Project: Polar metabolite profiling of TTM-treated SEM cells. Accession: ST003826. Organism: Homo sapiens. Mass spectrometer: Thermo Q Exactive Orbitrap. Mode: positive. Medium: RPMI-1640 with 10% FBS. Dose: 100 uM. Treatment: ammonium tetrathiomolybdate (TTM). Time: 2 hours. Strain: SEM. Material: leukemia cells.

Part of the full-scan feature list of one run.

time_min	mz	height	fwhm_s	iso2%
7.04	169.098	9.7e5	18	-
7.06	213.088	5.4e6	22	-
7.06	139.123	4.5e6	534	-
7.09	116.074	8.6e5	27	-
7.13	116.071	1.4e8	27	-
7.13	102.128	1.5e6	65	-
7.17	122.085	1.7e7	27	-
7.17	70.065	3.4e6	24	-
7.17	116.067	9.1e5	18	-
7.19	118.087	7.3e6	71	-
7.19	288.120	2.6e6	20	-
7.19	116.075	1.0e6	24	-
7.19	241.155	1.0e6	24	-
7.19	116.067	8.7e5	22	-
7.25	173.056	1.4e7	24	-
7.29	230.078	1.6e6	31	-
7.31	247.093	6.3e6	25	-
7.31	158.154	4.3e6	297	-
7.31	206.103	1.2e6	28	-
7.36	290.088	2.3e6	29	-
7.38	371.124	1.7e6	16	-
7.38	337.153	1.0e6	25	-
7.40	174.085	2.2e6	18	-
7.44	192.109	1.0e7	18	-
7.44	113.108	2.3e6	206	-
7.44	257.077	1.5e6	22	-
7.46	182.082	7.0e6	18	-
7.46	187.072	6.0e6	25	-
7.46	145.100	2.4e6	17	-
7.46	165.055	1.8e6	20	-
7.46	136.076	1.8e6	20	-
7.46	169.061	1.6e6	27	-
7.56	189.088	2.0e7	17	1
7.56	171.077	3.7e6	16	-
7.56	294.083	1.8e6	24	-
7.56	153.066	1.5e6	18	-
7.59	227.103	1.2e6	17	-
7.63	162.113	2.4e7	14	-
7.63	204.087	4.9e6	30	-
7.63	225.088	1.2e6	16	-
7.65	146.118	1.5e7	14	-
7.65	274.104	3.7e6	20	-
7.69	201.088	5.7e6	23	-
7.69	229.082	3.7e6	22	-
7.71	278.088	2.2e6	53	-
7.71	316.114	9.0e5	15	-
7.77	316.103	3.5e6	35	-
7.79	249.109	1.4e6	17	-
7.81	224.077	1.5e6	12	-
7.81	175.108	1.1e6	17	-
7.82	243.098	6.9e6	18	-
7.82	261.109	2.7e6	21	-
7.82	199.108	1.1e6	16	-
7.84	111.092	2.9e6	232	-
7.94	225.049	4.1e6	11	-
7.94	279.119	2.2e6	18	-
7.98	166.054	2.1e7	14	18
8.00	172.068	1.6e7	21	-
8.00	149.027	2.1e6	23	-
8.00	154.044	2.0e6	21	-
8.02	132.066	3.6e6	7	-
8.02	144.066	1.6e6	33	-
8.04	109.040	1.9e6	16	-
8.04	123.056	1.7e6	21	-
8.04	243.048	1.1e6	22	-
8.05	203.067	2.7e8	16	1
8.05	185.056	9.9e7	17	1
8.05	167.046	4.1e7	18	1
8.05	137.035	2.8e7	18	1
8.05	166.054	1.9e7	10	-
8.05	121.040	4.8e6	17	-
8.05	139.051	4.5e6	21	-
8.05	204.064	1.6e6	17	-
8.05	306.130	1.0e6	15	-
8.07	155.046	1.2e7	18	2
8.07	184.061	1.1e7	70	68
8.07	162.077	9.2e6	21	-
8.07	160.061	6.0e6	13	-
8.07	244.082	3.0e6	37	-
8.07	104.071	2.4e6	31	-
8.07	286.093	2.4e6	25	-
8.07	252.108	2.4e6	64	-
8.07	199.072	1.9e6	20	-
8.07	149.035	1.7e6	18	-
8.07	373.125	1.2e6	26	-
8.07	306.119	1.2e6	38	-
8.07	326.089	1.1e6	20	-
8.07	271.093	9.8e5	28	-
8.07	88.076	8.8e5	102	-
8.09	178.072	7.8e6	15	-
8.09	247.058	6.9e6	13	-
8.09	171.113	4.0e6	220	-
8.09	262.093	3.7e6	30	-
8.09	232.082	3.3e6	36	-
8.09	292.103	3.3e6	71	-
8.09	142.050	3.0e6	17	-
8.09	272.077	2.4e6	40	-
8.09	346.114	1.9e6	29	-
8.09	186.040	1.9e6	25	-
8.09	347.090	1.7e6	23	-
